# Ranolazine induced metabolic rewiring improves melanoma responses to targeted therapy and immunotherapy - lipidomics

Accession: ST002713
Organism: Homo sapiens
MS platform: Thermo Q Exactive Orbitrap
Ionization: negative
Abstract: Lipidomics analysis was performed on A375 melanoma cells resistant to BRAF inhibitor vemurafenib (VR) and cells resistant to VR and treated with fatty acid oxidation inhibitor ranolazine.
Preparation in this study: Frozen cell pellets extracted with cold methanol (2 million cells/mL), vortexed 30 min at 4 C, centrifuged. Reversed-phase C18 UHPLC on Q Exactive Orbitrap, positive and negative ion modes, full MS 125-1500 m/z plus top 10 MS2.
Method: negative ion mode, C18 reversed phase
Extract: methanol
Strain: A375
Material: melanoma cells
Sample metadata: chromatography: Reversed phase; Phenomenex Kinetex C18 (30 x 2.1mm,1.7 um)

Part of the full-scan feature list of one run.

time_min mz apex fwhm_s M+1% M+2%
0.81 359.1719 1.1e4 3 - -
0.81 535.0982 1.1e4 3 - -
0.81 165.0184 9.7e3 4 - -
0.81 277.1299 9.7e3 3 - -
0.82 191.9832 7.1e4 84 - -
0.82 213.9078 3.9e4 39 - -
0.82 421.1344 3.2e4 11 - -
0.82 417.3980 2.9e4 4 - -
0.82 174.9331 1.8e4 24 - -
0.82 137.0233 1.1e4 95 - -
0.82 199.1082 1.0e4 4 - -
0.82 347.1709 8.3e3 5 - -
0.82 239.0669 7.8e3 4 - -
0.82 285.9323 1.4e4 20 - -
0.82 301.1294 1.3e4 11 - -
0.82 133.0395 1.3e4 39 - -
0.82 175.9616 1.2e4 44 - -
0.82 182.8608 1.1e4 42 - -
0.83 144.0655 2.2e4 44 - -
0.83 142.0498 1.6e4 19 - -
0.83 161.0711 1.1e4 25 - -
0.83 224.0275 1.1e4 9 - -
0.83 418.2047 1.1e4 5 - -
0.84 211.1083 3.0e4 39 - -
0.84 174.9538 2.0e4 53 - -
0.84 202.0980 1.8e4 31 - -
0.84 147.0553 1.7e4 24 - -
0.84 189.0773 1.4e4 7 - -
0.84 131.0351 1.2e4 16 - -
0.84 250.1197 1.2e4 31 - -
0.84 377.9139 9.8e3 6 - -
0.84 219.1244 8.1e3 4 - -
0.84 235.9781 5.9e4 93 - -
0.84 212.9100 2.6e4 39 - -
0.84 195.9051 1.4e4 30 - -
0.85 174.9917 2.8e4 59 - -
0.85 193.1086 1.0e4 4 - -
0.85 210.8481 1.0e4 4 - -
0.85 146.0811 9.4e3 3 - -
0.85 230.9771 8.3e3 7 - -
0.85 183.0039 7.2e3 3 - -
0.86 195.1133 2.6e4 41 - -
0.86 197.0926 2.3e4 40 - -
0.86 236.1403 2.1e4 33 - -
0.86 255.1351 1.7e4 34 - -
0.86 194.0929 1.7e4 31 - -
0.86 191.1281 1.4e4 3 - -
0.86 417.2257 1.4e4 3 - -
0.86 165.1024 1.1e4 37 - -
0.86 212.8490 1.0e4 10 - -
0.86 180.1021 9.3e3 4 - -
0.86 232.1088 9.2e3 3 - -
0.86 180.1133 8.8e3 2 - -
0.86 209.1290 2.2e4 42 - -
0.86 168.1021 1.9e4 50 - -
0.86 209.0927 1.4e4 6 - -
0.86 154.0975 1.4e4 28 - -
0.86 295.9115 1.1e4 9 - -
0.86 140.0817 9.3e3 3 - -
0.86 285.1709 9.1e3 5 - -
0.87 259.0822 1.0e4 16 - -
0.87 144.0556 9.1e3 5 - -
0.87 367.9355 6.2e3 3 - -
0.88 208.9498 2.3e4 61 - -
0.88 157.0347 1.1e4 45 - -
0.88 136.0391 9.8e3 3 - -
0.88 161.0445 8.9e3 5 - -
0.88 228.1683 8.0e3 11 - -
0.89 135.8936 4.8e4 26 - -
0.89 190.9853 2.3e4 72 - -
0.89 132.8990 2.0e4 24 - -
0.89 178.8582 1.6e4 39 - -
0.89 362.9698 1.4e4 10 - -
0.89 325.0785 9.5e3 7 - -
0.89 214.9054 9.3e3 15 - -
0.89 206.9055 8.7e3 3 - -
0.90 136.8905 1.4e5 31 - -
0.90 361.2425 1.4e4 67 - -
0.90 416.9221 1.3e4 2 - -
0.90 179.8594 1.1e4 14 - -
0.90 156.1020 1.1e4 3 - -
0.90 343.2121 8.5e3 6 - -
0.90 127.0137 8.3e3 27 - -
0.90 283.1190 8.2e3 4 - -
0.90 225.0248 8.2e3 6 - -
0.90 165.0184 8.2e3 3 - -
0.90 318.9804 5.3e4 8 - -
0.90 141.0910 2.1e4 124 - -
0.90 433.1493 2.1e4 21 - -
0.90 240.9683 1.8e4 65 - -
0.90 417.0677 1.4e4 4 90 -
0.90 198.1130 1.3e4 21 - -
0.90 316.2129 1.1e4 75 - -
0.90 226.1446 8.2e3 3 - -
0.90 347.2075 7.1e3 4 - -
0.91 180.8587 3.0e4 30 - -
0.91 346.0561 2.7e4 41 - -
0.91 200.1368 1.0e4 47 - -
0.91 345.1917 6.8e3 6 - -
0.92 182.0815 1.6e4 54 - -
0.92 247.1195 9.9e3 8 - -
0.92 171.1130 9.6e3 15 - -
0.92 180.0657 9.3e3 5 - -
0.92 218.9579 7.4e3 4 - -
0.92 421.8654 7.1e3 4 - -
0.92 373.1302 7.1e3 5 - -
0.92 141.0546 1.8e4 67 - -
0.92 127.0752 9.5e3 38 - -
0.92 175.0868 8.7e3 2 - -
0.92 192.9808 8.5e3 5 - -
0.92 593.1219 8.1e3 5 - -
0.92 237.1242 7.9e3 3 - -
0.92 375.2032 7.8e3 3 - -
0.93 177.1025 1.1e4 23 - -
0.93 263.1513 8.2e3 4 - -
0.93 178.8834 7.4e3 2 - -
0.94 221.0815 9.5e3 4 - -
0.94 136.0393 9.2e3 35 - -
0.94 347.1712 8.0e3 5 - -
0.94 220.9598 7.8e3 4 - -
0.94 174.8600 2.0e4 17 - -
0.94 177.8592 1.8e4 43 - -
0.94 255.2453 1.4e4 9 - -
0.94 239.1400 1.1e4 7 - -
0.94 182.8559 8.7e3 3 - -
0.94 210.1130 8.0e3 5 - -
0.95 237.9738 1.2e4 8 - -
0.95 130.0578 1.0e4 7 - -
0.95 216.9981 8.8e3 3 - -
0.95 142.0862 7.8e3 7 - -
0.95 154.9272 7.6e3 5 - -
0.95 174.9461 7.0e3 4 - -
0.96 228.1239 9.2e3 20 - -
0.96 161.0347 8.0e3 5 - -
0.96 303.1452 7.7e3 24 - -
0.96 299.0443 7.0e3 2 - -
0.96 214.1444 6.8e3 4 - -
0.96 283.2482 6.4e3 5 - -
0.97 220.9956 2.5e4 100 - -
0.97 176.8581 1.2e4 25 - -
0.97 180.0659 9.4e3 31 - -
0.97 235.1337 8.7e3 2 - -
0.98 357.1347 4.7e4 16 - -
0.98 165.0548 8.2e3 10 - -
0.98 286.1663 7.9e3 6 - -
0.98 178.8835 9.1e3 9 - -
0.98 298.9318 7.6e3 4 - -
0.98 284.1617 7.6e3 2 - -
0.98 250.1560 7.2e3 5 - -
0.99 144.0556 9.7e3 4 - -
0.99 289.1663 9.6e3 8 - -
0.99 243.0876 7.2e3 5 - -
0.99 175.0869 6.5e3 2 - -
1.00 196.0973 7.1e3 4 - -
1.01 358.1375 1.1e4 16 - -
1.01 221.0817 9.2e3 32 - -
1.01 305.0234 7.9e3 5 - -
1.01 167.1069 7.2e3 7 - -
1.01 149.0809 9.0e4 2 - -
1.01 147.0652 7.1e4 2 - -
1.01 177.1125 5.1e4 2 - -
1.01 249.1708 4.0e4 1 - -
1.01 191.0923 3.7e4 2 - -
1.01 205.1083 3.2e4 2 - -
1.01 177.0765 2.9e4 1 - -
1.01 141.0658 2.8e4 5 - -
1.01 155.0815 2.6e4 44 - -
1.01 193.1079 2.6e4 2 - -
1.01 175.0968 2.6e4 2 - -
1.01 287.9944 2.5e4 2 - -
1.01 146.0813 2.4e4 2 - -
1.01 172.0970 2.4e4 33 - -
1.01 265.1661 2.4e4 2 - -
1.01 203.0929 2.0e4 31 - -
1.01 189.0767 2.0e4 2 - -
1.01 185.0924 2.0e4 8 - -
1.01 200.0924 1.8e4 2 - -
1.01 199.1083 1.7e4 1 - -
1.01 158.0813 1.7e4 49 - -
1.01 247.1191 1.7e4 4 - -
1.01 202.1080 1.7e4 3 - -
1.01 156.0656 1.7e4 47 - -
1.01 170.0814 1.7e4 32 - -
1.01 216.1237 1.7e4 38 - -
1.01 161.0446 1.6e4 7 - -
1.01 188.0922 1.6e4 3 - -
1.01 231.9783 1.6e4 6 - -
1.01 221.0666 1.6e4 22 - -
1.01 171.0767 1.6e4 6 - -
1.01 139.0501 1.6e4 14 - -
1.01 186.1128 1.5e4 31 - -
1.01 261.1349 1.5e4 7 - -
1.01 188.1286 1.4e4 22 - -
1.01 213.1240 1.3e4 22 - -
1.01 214.1082 1.2e4 3 - -
1.01 241.1193 1.2e4 3 - -
1.01 198.0769 1.0e4 2 - -
1.01 219.1243 1.0e4 5 - -
1.01 180.1023 1.0e4 29 - -
1.01 179.0928 9.4e3 5 - -
